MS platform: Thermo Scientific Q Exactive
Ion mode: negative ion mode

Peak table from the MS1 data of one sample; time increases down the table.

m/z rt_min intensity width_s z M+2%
244.987 13.34 1.2e5 15 - -
247.971 13.37 6.6e5 19 1 44
115.921 13.37 4.8e5 12 - -
186.038 13.37 3.2e5 15 - -
135.895 13.37 2.7e5 24 - -
282.020 13.37 1.7e5 9 - -
114.020 13.37 1.6e5 32 - -
143.915 13.37 1.4e5 39 - -
252.486 13.40 1.0e6 9 - -
78.959 13.40 8.0e5 5 - -
505.978 13.40 6.9e5 9 - -
235.046 13.40 6.6e5 12 1 -
194.906 13.40 4.6e5 12 - -
343.091 13.40 3.3e5 10 - -
259.087 13.40 2.2e5 7 - -
587.029 13.40 2.0e5 10 - -
172.018 13.40 1.8e5 7 - -
104.069 13.40 1.7e5 15 - -
378.097 13.40 1.3e5 9 - -
447.091 13.40 1.3e5 9 - -
252.988 13.40 1.3e5 7 - -
205.035 13.43 5.3e5 15 1 -
210.910 13.43 3.4e5 9 - -
270.932 13.43 2.6e5 8 - -
261.073 13.43 1.9e5 8 - -
196.895 13.43 1.3e5 8 - -
610.113 13.46 5.5e5 8 1 -
236.023 13.46 2.0e5 10 - -
168.991 13.46 1.8e5 10 - -
304.553 13.46 1.5e5 12 2 -
290.099 13.48 2.5e5 13 - -
275.088 13.51 2.6e5 8 - -
296.052 13.51 1.8e5 10 - -
247.057 13.51 1.7e5 10 - -
471.151 13.51 1.6e5 8 - -
236.030 13.51 1.5e5 8 - -
197.022 13.54 2.1e5 8 - -
256.096 13.54 2.0e5 8 - -
292.072 13.54 1.6e5 8 - -
190.036 13.54 1.5e5 8 - -
361.138 13.54 1.4e5 10 - -
333.059 13.57 8.9e5 8 1 -
535.084 13.57 8.3e5 10 2 -
540.053 13.57 7.1e5 12 1 -
579.027 13.57 5.8e5 8 1 -
98.967 13.57 1.5e5 44 - -
355.088 13.57 1.5e5 10 - -
244.952 13.57 1.4e5 10 - -
266.900 13.57 1.3e5 10 - -
289.010 13.60 2.3e5 6 - -
187.109 13.62 6.4e5 10 1 -
92.975 13.62 5.1e5 280 - -
162.893 13.62 1.5e5 15 - -
288.084 13.62 1.4e5 12 - -
229.012 13.65 4.1e5 12 - -
287.100 13.65 2.6e5 10 - -
322.044 13.68 3.1e5 8 - -
604.069 13.68 1.8e5 7 - -
652.171 13.68 1.6e5 7 - -
341.109 13.68 1.4e5 14 - -
114.934 13.68 1.4e5 12 - -
639.104 13.71 8.2e5 7 2 -
158.939 13.71 8.2e5 7 - -
289.033 13.71 7.9e5 9 - -
586.526 13.71 7.6e5 9 1 -
640.103 13.71 6.6e5 7 2 -
174.992 13.71 4.3e5 10 - -
294.484 13.71 4.2e5 10 2 -
481.000 13.71 4.1e5 10 - -
667.566 13.71 2.9e5 7 - -
597.512 13.71 2.8e5 5 - -
117.929 13.71 2.8e5 17 - -
633.127 13.71 2.4e5 7 - -
527.956 13.71 2.2e5 7 - -
689.046 13.71 2.1e5 8 - -
541.021 13.71 2.0e5 9 - -
401.130 13.71 1.9e5 14 - -
482.995 13.71 1.8e5 9 - -
159.015 13.71 1.8e5 25 - -
234.976 13.71 1.6e5 76 - -
132.982 13.71 1.6e5 12 - -
425.081 13.74 9.6e5 10 1 7
362.051 13.74 7.1e5 9 1 -
335.024 13.74 5.0e5 9 2 -
516.973 13.74 3.5e5 7 - -
264.473 13.74 3.1e5 10 - -
527.972 13.74 2.9e5 10 - -
402.011 13.74 2.5e5 17 - -
239.016 13.74 2.5e5 26 - -
94.972 13.74 2.1e5 238 - -
588.025 13.74 2.0e5 7 - -
251.962 13.74 1.8e5 17 - -
311.469 13.74 1.5e5 9 - -
303.131 13.74 1.5e5 9 - -
252.992 13.74 1.4e5 12 2 -
709.121 13.76 9.2e5 8 1 -
765.041 13.76 8.9e5 8 1 46
281.972 13.76 3.5e5 8 2 -
240.977 13.76 3.2e5 8 - -
564.952 13.76 2.8e5 7 - -
338.988 13.76 2.1e5 18 - -
254.959 13.76 2.0e5 17 - -
840.044 13.76 1.8e5 8 - -
251.103 13.76 1.5e5 7 - -
466.107 13.76 1.3e5 7 - -
284.911 13.76 1.3e5 7 - -
370.978 13.80 5.9e5 10 - -
625.933 13.80 4.4e5 10 1 18
580.938 13.80 3.0e5 14 - -
289.115 13.80 3.0e5 7 - -
300.950 13.80 2.3e5 8 - -
313.462 13.80 2.0e5 7 - -
863.017 13.80 1.7e5 8 - -
264.952 13.80 1.4e5 14 - -
723.912 13.80 1.4e5 7 - -
523.999 13.82 4.7e5 14 - -
701.942 13.82 4.6e5 12 1 -
454.976 13.82 4.5e5 8 - -
481.977 13.82 3.7e5 15 - -
361.452 13.82 3.7e5 14 2 -
282.962 13.82 3.5e5 14 - -
238.981 13.82 3.0e5 20 - -
178.884 13.82 2.6e5 33 - -
404.053 13.82 2.0e5 26 - -
799.919 13.82 1.5e5 7 - -
178.960 13.82 1.5e5 19 - -
197.895 13.85 2.9e5 36 - -
161.045 13.85 2.6e5 14 - -
119.976 13.85 2.2e5 33 - -
202.012 13.85 1.6e5 15 - -
243.039 13.85 1.6e5 12 - -
412.869 13.85 1.4e5 12 - -
78.936 13.88 8.7e5 17 - -
195.036 13.88 4.6e5 13 - -
176.860 13.88 3.4e5 13 - -
121.031 13.88 2.8e5 137 - -
177.013 13.88 1.9e5 13 - -
194.900 13.88 1.7e5 33 - -
288.996 13.88 1.5e5 10 - -
97.974 13.90 6.7e5 19 - -
510.859 13.90 6.2e5 12 - -
684.830 13.90 4.9e5 10 - -
414.845 13.90 3.0e5 17 - -
608.837 13.90 2.6e5 14 - -
276.937 13.90 2.0e5 15 - -
490.881 13.90 1.9e5 10 - -
294.872 13.90 1.6e5 24 - -
782.807 13.90 1.4e5 12 - -
278.949 13.90 1.2e5 36 - -
159.965 13.93 1.0e6 92 - -
442.017 13.93 7.7e5 22 - -
198.918 13.93 6.4e5 20 - -
134.943 13.93 5.8e5 17 - -
78.982 13.93 5.1e5 15 - -
512.822 13.93 4.0e5 28 - -
232.902 13.93 1.9e5 15 - -
97.002 13.93 1.7e5 15 - -
148.061 13.93 1.5e5 53 - -
706.812 13.93 1.4e5 19 - -
619.960 13.96 3.2e5 10 - -
320.461 13.96 2.8e5 10 - -
301.483 13.96 2.5e5 16 2 -
175.946 13.96 1.4e5 52 - -
260.488 13.96 1.3e5 14 - -
71.013 13.99 2.1e5 139 - -
198.983 14.02 3.4e5 55 - -
271.472 14.02 2.2e5 12 - -
387.117 14.05 4.8e5 11 1 -
610.799 14.05 3.0e5 24 - -
529.003 14.08 1.9e5 11 - -
423.030 14.10 1.0e6 13 1 -
271.022 14.10 5.3e5 11 1 -
431.026 14.10 3.5e5 11 1 -
393.070 14.10 2.7e5 11 - -
308.978 14.10 2.5e5 11 - -
521.006 14.10 2.2e5 9 - -
333.049 14.10 1.5e5 14 - -
192.991 14.10 1.5e5 11 - -
154.027 14.10 1.2e5 13 - -
237.988 14.14 3.2e5 12 - -
96.938 14.17 5.6e5 16 - -
76.970 14.17 2.7e5 16 - -
161.108 14.19 1.4e5 99 - -
346.986 14.26 1.4e5 21 - -
76.970 14.28 3.1e5 7 - -
217.119 14.31 1.7e5 14 - -
274.141 14.34 1.8e5 19 - -
76.970 14.37 3.1e5 17 - -
475.989 14.37 2.0e5 24 - -
378.012 14.40 5.4e5 20 1 -
122.985 14.40 3.4e5 24 - -
182.058 14.43 6.5e5 24 1 -
97.000 14.48 8.5e5 16 - -
563.183 14.51 2.3e5 12 1 -
503.162 14.51 1.3e5 12 - -
106.041 14.57 8.3e5 27 1 -
97.001 14.62 5.0e5 15 - -
337.001 14.65 2.9e5 27 - -
96.940 14.65 2.8e5 10 - -
231.135 14.68 2.1e5 9 - -
